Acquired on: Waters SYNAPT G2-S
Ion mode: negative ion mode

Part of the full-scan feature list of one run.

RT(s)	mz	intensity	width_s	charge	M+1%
447	135.8992	1.5e2	8	-	-
449	459.8292	3.3e2	12	-	-
449	349.8515	1.9e2	16	-	-
449	427.8578	1.8e2	16	-	-
450	420.8403	5.5e2	22	-	-
450	816.1775	4.8e2	6	-	-
450	361.8125	3.3e2	12	-	-
450	189.9300	2.5e2	8	-	-
452	375.8757	3.2e2	12	-	-
452	166.9100	2.6e2	19	-	-
452	333.8149	1.6e2	11	-	-
453	328.9072	3.2e2	16	-	-
454	237.9080	3.5e2	12	-	-
454	299.1838	1.8e2	17	-	-
454	409.8113	1.8e2	12	-	-
454	305.8603	1.8e2	11	-	-
456	336.8540	2.8e2	27	-	-
457	279.8562	5.4e2	32	-	-
457	143.9351	4.8e2	23	-	-
457	168.9890	3.6e2	36	-	-
457	231.9308	3.0e2	39	-	-
457	260.9158	2.9e2	12	-	-
457	177.9024	2.7e2	14	-	-
457	318.8798	2.3e2	14	-	-
457	241.8820	1.9e2	8	-	-
458	187.9420	4.1e2	14	-	-
458	378.9192	4.0e2	7	-	-
458	352.8632	3.1e2	14	-	-
458	391.8394	3.0e2	11	-	-
458	309.8546	3.0e2	12	-	-
458	229.8726	2.5e2	15	-	-
459	144.9236	4.6e2	14	-	-
459	240.9041	4.1e2	20	-	-
459	342.8721	3.2e2	9	-	-
459	396.8892	2.8e2	6	-	-
459	100.9253	2.3e2	25	-	-
461	335.8892	3.5e2	35	-	-
461	322.8905	2.5e2	11	-	-
461	381.2301	2.3e2	37	-	-
461	401.8005	2.1e2	14	-	-
